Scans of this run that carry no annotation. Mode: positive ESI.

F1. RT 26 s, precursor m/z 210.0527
# mass,Abundance
132.104,999
133.106,112
134.113,51
156.969,51
163.952,53
176.068,113
194.002,57
210.050,177

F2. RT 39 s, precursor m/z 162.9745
# mass,Abundance
91.058,55
93.069,101
103.056,334
120.082,999
124.980,63
131.033,68
131.051,48
132.965,66
133.979,57
140.958,66
142.988,135
146.997,68
151.046,66
152.953,61
162.973,67

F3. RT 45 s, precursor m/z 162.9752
# mass,Abundance
91.054,26
93.071,58
103.057,255
106.965,79
107.052,26
115.969,66
120.082,999
121.085,32
124.975,125
125.979,50
131.047,42
133.979,91
134.976,37
135.958,23
136.940,25
142.986,51
149.060,59
152.949,23

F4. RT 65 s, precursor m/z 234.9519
# mass,Abundance
134.940,93
168.925,89
168.974,98
169.928,117
177.915,90
178.931,86
185.927,84
194.955,134
198.930,581
199.923,86
213.927,152
214.923,89
216.940,433
217.941,87
218.937,101
222.942,92
231.949,127
234.952,999

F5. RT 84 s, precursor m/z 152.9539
# mass,Abundance
96.932,82
102.955,79
110.009,79
115.970,78
116.931,403
116.979,81
118.927,67
133.981,120
134.943,999
135.943,92
152.954,335

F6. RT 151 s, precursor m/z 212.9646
# mass,Abundance
67.953,76
115.968,182
124.975,459
125.988,182
126.976,76
133.981,999
138.962,86
142.985,723
163.967,218
172.966,334
173.925,144
173.963,83
175.953,133
182.932,78
191.940,110
193.948,81
200.948,202
212.963,85

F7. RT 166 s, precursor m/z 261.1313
# mass,Abundance
97.960,61
124.974,66
142.987,67
152.954,51
194.908,60
198.935,85
200.928,52
216.940,111
218.939,101
226.933,70
234.953,170
235.952,64
236.950,69
244.938,323
245.095,69
245.936,58
253.966,45
261.132,999

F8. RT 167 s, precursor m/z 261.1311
# mass,Abundance
124.977,49
132.079,61
133.980,62
134.943,45
142.985,100
144.079,59
154.960,49
198.932,124
216.942,92
218.932,55
226.929,57
234.954,309
236.949,73
244.937,154
245.095,74
248.944,44
252.963,56
261.132,999

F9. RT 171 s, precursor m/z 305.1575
# mass,Abundance
194.905,136
209.871,95
215.906,88
219.940,99
227.884,237
237.880,333
241.916,108
245.894,347
246.888,105
248.921,87
263.907,664
267.914,132
268.907,105
269.918,175
279.919,88
281.916,156
286.914,103
305.158,999

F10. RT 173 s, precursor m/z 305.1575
# mass,Abundance
206.874,82
209.876,153
215.889,119
227.884,275
228.890,128
237.875,170
238.882,111
238.923,101
242.909,111
245.895,434
246.892,116
261.917,110
263.906,938
264.908,139
265.910,130
269.922,85
281.914,103
305.159,999

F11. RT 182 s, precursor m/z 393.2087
# mass,Abundance
120.081,31
136.080,21
149.028,32
150.103,27
212.123,24
230.136,28
247.146,36
318.860,27
319.373,24
329.895,21
334.871,28
342.866,22
350.867,35
354.885,118
355.188,23
377.901,46
391.205,21
393.210,999

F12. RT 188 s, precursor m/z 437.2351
# mass,Abundance
272.844,96
299.085,104
306.873,94
312.870,94
314.811,94
314.847,97
321.012,100
342.862,104
350.877,93
366.858,129
368.884,300
378.873,93
395.176,104
396.876,130
413.247,106
414.862,148
414.895,154
437.236,999

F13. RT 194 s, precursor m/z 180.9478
# mass,Abundance
97.969,130
100.993,180
119.004,130
126.042,162
133.979,132
134.941,140
136.053,125
138.970,220
139.053,127
140.002,132
141.045,151
141.963,148
144.051,154
145.064,164
161.066,999
163.959,170
176.983,127
177.079,175

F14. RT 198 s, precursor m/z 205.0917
# mass,Abundance
100.987,39
126.043,84
139.050,100
145.017,67
155.929,39
156.969,45
161.065,126
163.027,93
166.955,60
174.966,37
180.950,46
181.044,41
182.978,41
183.075,77
184.967,59
186.978,54
189.048,74
205.092,999

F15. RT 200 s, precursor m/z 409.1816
# mass,Abundance
120.088,69
201.127,79
205.097,59
223.934,61
306.946,60
322.225,57
334.864,68
337.140,55
341.227,59
349.209,57
352.868,71
359.058,65
359.248,72
363.877,61
370.891,116
388.890,110
407.171,64
409.184,999

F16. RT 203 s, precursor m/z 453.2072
# mass,Abundance
202.140,42
324.801,43
345.834,43
345.891,44
358.012,43
359.243,62
369.229,52
377.185,44
390.832,43
396.845,43
402.177,42
410.712,41
413.826,44
414.849,71
415.847,52
432.873,57
451.173,47
453.209,999

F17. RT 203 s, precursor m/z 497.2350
# mass,Abundance
145.019,104
233.071,343
251.081,272
259.086,130
277.099,323
303.112,142
321.116,100
360.874,129
365.149,239
371.390,93
414.165,109
450.512,97
453.201,999
454.201,114
456.839,106
464.815,97
466.819,99
497.237,515

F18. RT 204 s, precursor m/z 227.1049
# mass,Abundance
139.053,50
145.017,69
148.057,41
148.952,40
156.976,53
161.063,171
163.029,68
166.958,100
174.988,42
182.937,45
183.082,50
184.971,125
189.042,79
191.946,47
200.952,40
205.095,51
207.058,71
227.106,999

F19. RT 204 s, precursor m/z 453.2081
# mass,Abundance
215.128,65
320.853,61
324.013,54
359.655,56
359.862,53
363.365,73
373.114,56
374.852,61
394.839,68
396.451,56
398.852,145
406.905,68
414.852,96
414.890,74
422.034,90
433.472,58
451.231,82
453.210,999

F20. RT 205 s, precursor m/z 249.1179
# mass,Abundance
139.051,89
145.018,124
161.067,179
163.030,61
172.968,95
173.932,66
183.079,116
189.046,100
191.941,86
200.950,57
203.940,71
205.093,217
207.057,108
216.941,64
227.105,127
230.932,63
233.068,160
249.118,999

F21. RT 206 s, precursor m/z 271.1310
# mass,Abundance
143.003,82
145.016,101
154.065,78
176.939,96
183.077,155
189.042,117
198.075,76
212.772,86
214.880,77
214.919,101
230.898,118
233.072,117
234.952,160
250.936,87
257.120,77
260.918,318
260.954,84
271.131,999

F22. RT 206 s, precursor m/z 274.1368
# mass,Abundance
162.936,67
186.921,68
198.932,188
198.956,148
214.919,122
216.942,261
232.928,75
234.953,999
235.952,169
239.954,58
252.930,77
252.963,279
257.970,285
258.920,53
258.965,51
260.909,72
270.982,51
274.139,279

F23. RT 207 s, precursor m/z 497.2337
# mass,Abundance
179.013,34
309.954,35
334.703,40
344.834,34
351.375,38
360.379,44
369.183,36
371.982,44
383.862,46
397.469,35
415.470,43
427.197,42
447.508,35
449.833,36
458.142,39
458.492,36
471.195,35
497.234,999

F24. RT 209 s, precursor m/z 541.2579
# mass,Abundance
189.049,106
277.098,114
332.868,98
390.368,102
393.837,96
410.835,114
428.849,143
446.866,206
447.867,122
464.876,124
465.883,116
489.488,122
497.223,273
498.501,123
499.003,170
507.494,100
516.495,95
541.258,999

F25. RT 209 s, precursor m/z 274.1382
# mass,Abundance
152.948,80
170.964,107
180.948,95
185.908,92
197.197,77
198.931,308
198.959,87
214.920,103
216.942,583
232.931,101
234.952,896
235.953,92
239.948,84
252.961,281
257.968,422
263.103,96
272.132,177
274.140,999

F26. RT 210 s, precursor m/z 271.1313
# mass,Abundance
152.063,32
161.065,61
174.078,26
183.080,62
189.043,35
196.084,37
205.091,33
214.919,30
227.102,70
232.928,38
233.070,130
249.118,72
250.119,26
251.082,32
260.913,25
262.927,31
263.114,23
271.131,999

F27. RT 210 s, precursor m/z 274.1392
# mass,Abundance
166.089,78
176.079,52
180.947,138
198.931,207
198.960,105
199.927,70
216.941,195
219.086,63
230.928,71
234.953,650
235.950,61
243.925,70
252.963,183
257.969,216
264.143,59
271.132,115
272.130,185
274.138,999

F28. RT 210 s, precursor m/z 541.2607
# mass,Abundance
233.075,40
237.107,38
269.928,39
333.873,38
363.780,42
410.848,42
412.867,39
428.853,44
446.865,75
458.350,42
464.868,77
465.870,42
475.096,41
490.810,48
498.995,53
507.502,61
523.027,39
541.262,999

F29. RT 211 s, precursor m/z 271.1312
# mass,Abundance
158.932,44
161.066,54
164.936,34
174.073,54
183.077,52
189.043,62
193.916,44
205.088,40
207.056,43
214.917,74
227.106,129
232.929,43
233.071,80
239.936,45
249.117,49
251.085,91
260.914,44
271.131,999

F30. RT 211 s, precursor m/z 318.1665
# mass,Abundance
144.080,103
159.092,115
170.057,84
180.947,67
185.127,79
201.109,57
222.007,58
222.879,83
232.093,55
232.934,53
260.911,55
261.911,55
268.920,122
292.148,53
301.151,136
315.658,90
316.162,100
318.167,999

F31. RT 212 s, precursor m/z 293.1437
# mass,Abundance
145.016,81
152.061,97
166.081,57
189.043,75
205.092,56
233.072,75
242.929,55
249.123,90
252.912,60
259.956,55
268.923,61
271.912,57
272.899,56
272.934,63
277.097,60
278.046,58
287.742,61
293.143,999

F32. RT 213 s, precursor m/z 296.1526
# mass,Abundance
100.991,12
111.040,14
140.920,16
185.074,22
186.919,15
189.042,17
212.143,15
214.919,37
232.931,40
234.074,14
248.977,12
253.811,12
269.925,19
270.924,13
272.999,14
282.912,12
294.147,61
296.153,999

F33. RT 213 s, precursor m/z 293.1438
# mass,Abundance
152.061,40
161.064,81
174.068,33
183.079,36
189.047,32
196.088,60
207.056,65
218.100,53
231.051,28
233.068,87
233.897,33
249.116,75
251.082,35
260.918,51
269.918,59
271.130,64
277.097,64
293.145,999

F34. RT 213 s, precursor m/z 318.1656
# mass,Abundance
144.083,51
170.056,54
233.894,39
241.938,47
260.046,45
268.914,64
271.925,40
273.091,45
279.232,60
288.124,52
290.356,41
294.061,47
299.138,51
301.155,130
307.899,41
316.156,50
316.663,44
318.167,999

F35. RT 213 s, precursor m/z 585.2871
# mass,Abundance
99.050,49
277.198,49
428.860,59
429.346,48
442.959,51
443.717,49
457.730,51
457.866,51
488.810,53
496.278,48
518.155,52
521.819,52
525.275,48
532.137,47
540.685,56
541.251,101
563.978,50
585.287,999

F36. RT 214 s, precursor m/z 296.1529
# mass,Abundance
133.086,22
196.090,21
197.047,20
214.915,48
215.886,20
232.931,61
233.066,19
250.935,38
267.916,20
269.918,36
270.923,40
272.920,38
273.956,20
283.896,20
293.144,32
293.727,23
294.147,69
296.154,999

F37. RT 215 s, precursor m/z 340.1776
# mass,Abundance
152.953,86
250.184,58
252.909,62
257.091,55
264.109,56
278.905,62
286.930,80
291.899,61
296.313,57
299.906,58
310.901,67
311.342,55
313.206,65
314.698,62
314.927,55
329.889,71
338.671,74
340.179,999

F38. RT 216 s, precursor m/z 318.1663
# mass,Abundance
130.067,9
132.081,22
144.083,10
159.093,42
170.055,14
188.071,9
218.088,12
223.927,9
230.930,11
233.067,9
273.161,11
298.236,8
301.157,47
309.911,8
315.154,15
315.658,41
316.160,10
318.166,999

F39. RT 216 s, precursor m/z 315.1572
# mass,Abundance
130.064,76
152.063,65
156.136,95
159.094,109
174.074,61
189.047,97
196.086,57
227.107,55
233.070,129
251.077,70
258.897,60
271.132,73
290.904,58
293.142,110
294.922,59
301.154,156
312.930,81
315.157,999

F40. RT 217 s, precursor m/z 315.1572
# mass,Abundance
120.081,206
133.084,132
156.139,180
159.095,137
174.080,123
189.039,198
205.098,158
218.099,149
233.075,188
276.907,120
277.096,129
277.909,145
293.141,129
294.921,228
301.153,120
312.930,154
313.149,175
315.158,999

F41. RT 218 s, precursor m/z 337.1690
# mass,Abundance
140.958,50
189.047,62
196.086,62
218.101,51
262.122,68
276.908,217
277.098,53
284.142,63
294.918,230
295.912,85
299.923,80
312.932,125
313.927,53
314.930,49
315.157,74
317.936,119
318.929,53
337.170,999

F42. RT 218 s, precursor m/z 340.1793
# mass,Abundance
106.981,9
177.111,11
253.031,11
286.005,10
290.897,10
291.908,14
296.231,10
296.920,21
297.895,13
314.929,11
315.657,10
318.705,9
321.893,11
329.184,13
332.926,10
337.673,45
338.171,19
340.180,999

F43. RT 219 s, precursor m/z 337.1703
# mass,Abundance
152.057,90
196.087,81
209.008,67
218.102,82
233.070,122
258.903,94
276.907,178
277.904,101
278.904,57
290.903,69
294.915,272
296.914,90
299.922,115
312.925,110
317.927,110
321.119,67
335.220,74
337.171,999

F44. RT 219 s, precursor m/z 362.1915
# mass,Abundance
214.915,36
254.881,40
265.892,35
269.925,54
290.896,47
292.032,36
296.234,37
299.899,77
301.851,37
302.889,39
328.889,51
329.887,48
338.905,51
341.390,36
345.810,44
359.180,48
360.182,51
362.191,999

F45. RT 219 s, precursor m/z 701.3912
# mass,Abundance
140.081,21
177.075,13
322.135,15
462.135,18
466.803,20
508.361,20
516.812,20
524.840,25
566.804,16
585.808,13
621.365,21
639.872,21
692.704,18
698.367,13
699.172,20
699.312,21
699.409,19
701.392,999

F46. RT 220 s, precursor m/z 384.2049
# mass,Abundance
253.092,108
260.918,136
269.926,148
290.897,148
295.197,245
299.900,156
300.899,183
313.208,324
314.878,109
320.871,122
323.862,104
327.878,143
328.888,142
335.394,128
336.851,102
346.901,243
352.883,165
384.203,999

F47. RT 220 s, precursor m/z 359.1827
# mass,Abundance
174.072,97
196.083,155
218.092,131
231.055,84
233.074,97
245.874,111
269.917,92
290.896,107
299.909,183
318.871,99
326.915,89
328.378,123
337.168,113
339.079,87
339.394,104
340.873,100
343.167,88
359.183,999

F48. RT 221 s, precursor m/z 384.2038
# mass,Abundance
110.069,56
260.917,51
277.098,50
300.892,61
313.207,75
318.903,68
328.881,46
331.168,55
331.877,72
336.888,51
340.109,48
346.897,54
350.865,54
364.885,54
367.866,58
381.695,50
382.201,64
384.205,999

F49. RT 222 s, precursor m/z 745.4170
# mass,Abundance
629.926,37
745.418,999

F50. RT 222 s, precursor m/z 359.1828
# mass,Abundance
133.088,216
164.107,134
199.179,134
269.917,150
272.914,132
292.995,134
296.207,136
299.902,195
311.849,169
318.901,166
320.897,146
321.123,152
330.879,148
337.159,247
338.911,171
340.865,138
345.862,138
359.181,999

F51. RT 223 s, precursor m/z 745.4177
# mass,Abundance
223.929,32
237.190,29
446.853,20
464.236,28
537.775,29
684.721,21
706.495,31
745.418,999

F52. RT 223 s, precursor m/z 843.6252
# mass,Abundance
159.100,75
731.681,63
749.840,89
755.377,65
768.045,76
792.923,67
810.151,73
811.703,73
817.606,67
825.110,68
829.212,66
836.363,112
837.372,71
839.130,65
840.211,69
840.890,66
841.938,81
843.627,999

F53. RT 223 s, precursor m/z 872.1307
# mass,Abundance
136.073,109
539.386,87
816.895,68
825.889,76
831.855,73
839.121,72
839.611,73
840.129,75
843.072,73
843.628,115
844.138,94
853.364,70
865.898,104
867.618,71
867.697,72
869.156,80
870.628,119
872.130,999

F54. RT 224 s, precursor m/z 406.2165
# mass,Abundance
202.955,54
273.854,73
279.115,53
279.889,54
290.898,64
300.924,57
337.839,55
340.343,57
342.957,58
360.190,60
361.891,61
363.383,59
364.901,62
370.208,52
372.776,55
382.880,70
403.711,66
406.219,999

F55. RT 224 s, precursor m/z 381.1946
# mass,Abundance
166.083,287
199.098,198
227.112,204
240.115,392
244.056,201
259.088,260
274.176,214
281.929,211
310.858,221
311.387,211
312.859,201
313.210,257
331.212,452
331.367,214
343.355,204
372.691,208
373.886,201
381.193,999

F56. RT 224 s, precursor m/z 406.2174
# mass,Abundance
129.105,39
186.932,36
212.148,34
232.936,90
242.948,38
245.871,40
321.224,39
326.879,36
328.854,37
329.893,39
343.981,39
348.867,54
356.399,38
359.850,36
368.774,37
391.189,45
403.714,57
406.219,999

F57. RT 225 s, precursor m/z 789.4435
# mass,Abundance
273.133,47
344.191,73
412.714,61
718.459,72
755.852,63
756.864,65
774.279,62
787.807,76
789.441,999

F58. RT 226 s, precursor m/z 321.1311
# mass,Abundance
144.079,76
152.055,119
180.948,109
194.903,85
194.939,73
224.903,74
230.868,77
230.927,108
232.936,155
244.852,81
269.918,157
290.898,114
291.893,99
294.925,109
297.899,155
299.902,111
302.161,94
321.132,999

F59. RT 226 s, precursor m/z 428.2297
# mass,Abundance
271.909,69
300.906,66
320.908,67
328.887,83
346.131,72
357.865,112
359.368,135
359.876,81
364.911,78
384.278,67
385.152,75
390.679,67
399.855,68
406.370,69
417.857,69
419.142,67
425.224,104
428.231,999

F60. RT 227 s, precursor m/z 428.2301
# mass,Abundance
152.065,85
207.763,84
290.896,90
299.905,179
330.879,84
336.884,111
345.891,81
350.871,85
351.196,86
360.858,100
374.897,87
378.859,90
380.904,84
393.202,87
399.489,86
411.745,86
426.234,126
428.229,999

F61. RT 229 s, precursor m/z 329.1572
# mass,Abundance
144.084,65
211.958,58
214.923,40
217.870,38
227.886,62
232.925,39
243.117,48
245.896,49
263.906,73
269.912,42
271.198,57
272.888,50
281.923,72
287.860,56
290.899,127
299.910,78
308.907,74
329.157,999

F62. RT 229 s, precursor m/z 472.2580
# mass,Abundance
234.052,79
300.087,96
324.331,76
327.889,75
331.215,110
350.886,84
368.879,107
378.861,84
399.839,76
400.846,84
409.826,79
410.829,108
430.886,131
446.844,118
447.154,91
448.236,75
469.256,79
472.253,999

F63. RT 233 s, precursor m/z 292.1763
# mass,Abundance
119.035,122
136.062,999
137.067,88
205.901,65
212.921,106
227.904,67
230.938,78
234.955,76
239.932,100
245.067,82
251.909,82
260.912,159
268.904,68
269.923,139
273.946,70
274.256,68
276.913,76
292.178,587

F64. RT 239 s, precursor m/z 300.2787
# mass,Abundance
123.136,36
140.145,96
141.152,53
171.130,36
173.142,36
212.925,45
230.933,72
234.920,36
235.166,75
235.915,46
239.237,49
241.877,42
246.951,36
257.253,73
259.931,59
260.918,52
270.921,57
300.279,999

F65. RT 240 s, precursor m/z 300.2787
# mass,Abundance
140.144,354
193.946,67
194.913,58
209.152,107
212.916,72
230.928,65
232.938,64
235.170,102
248.942,113
249.948,49
250.870,44
251.912,59
257.245,62
263.732,46
264.238,76
269.925,70
276.934,45
300.278,999

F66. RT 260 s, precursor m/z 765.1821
# mass,Abundance
133.089,91
177.114,108
210.112,92
232.129,113
258.145,86
265.173,88
379.716,84
388.904,86
394.730,84
459.242,84
477.128,84
610.021,90
668.692,87
732.177,100
743.168,84
763.464,115
763.677,245
765.179,999

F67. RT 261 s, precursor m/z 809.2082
# mass,Abundance
133.087,120
146.075,61
166.091,135
177.115,84
188.103,122
219.111,84
248.106,50
298.185,55
389.894,50
571.979,51
589.123,50
742.931,59
746.686,55
797.462,65
802.196,75
802.265,55
807.432,73
809.205,999

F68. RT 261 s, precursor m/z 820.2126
# mass,Abundance
124.084,86
133.087,154
144.076,126
155.099,90
166.093,124
173.134,89
181.090,104
188.105,183
377.735,93
463.255,90
557.297,88
603.370,93
610.007,100
610.685,93
686.136,99
694.685,86
817.244,97
820.210,999

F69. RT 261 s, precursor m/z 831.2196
# mass,Abundance
122.066,70
133.087,69
144.078,103
146.100,90
168.114,60
243.161,68
509.321,63
533.735,61
562.350,62
630.047,61
697.791,71
736.149,76
813.434,62
818.948,100
819.193,71
819.810,61
829.719,63
831.220,999

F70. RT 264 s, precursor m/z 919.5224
# mass,Abundance
133.084,285
199.118,343
227.095,337
304.683,331
453.282,343
559.289,430
782.966,343
847.988,337
865.784,372
916.525,500
919.519,999

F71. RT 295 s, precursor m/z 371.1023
# mass,Abundance
113.061,225
124.991,236
143.000,100
145.026,105
231.053,98
264.889,80
301.870,78
318.874,244
319.365,85
320.878,86
328.088,78
336.870,158
343.111,140
351.842,76
352.873,105
354.884,231
369.130,162
371.102,999

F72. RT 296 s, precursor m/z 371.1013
# mass,Abundance
100.995,59
113.061,83
124.993,195
143.001,214
145.015,84
231.062,151
234.938,68
239.932,62
249.070,79
290.918,64
318.875,92
326.107,61
329.886,93
336.874,143
341.240,71
354.884,161
369.131,66
371.102,999

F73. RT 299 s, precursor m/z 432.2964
# mass,Abundance
119.032,92
136.063,999
137.067,104
165.110,100
242.119,123
312.308,93
327.882,145
330.228,92
338.859,104
341.861,93
350.858,101
359.882,103
368.874,167
369.879,95
388.882,99
394.848,95
414.861,100
432.297,704

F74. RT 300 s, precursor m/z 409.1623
# mass,Abundance
154.953,100
289.104,116
314.845,130
318.849,125
330.333,101
332.873,141
334.860,89
336.885,114
341.234,111
350.878,123
351.395,89
352.874,97
359.245,89
370.878,94
372.873,94
388.889,130
399.361,93
409.163,999

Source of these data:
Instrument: maXis
Method: C18 reversed-phase UPLC, maXis Q-TOF, positive ESI
Clinical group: chronic periodontitis
Time: month 3 (visit 3)
Project: Periodontitis
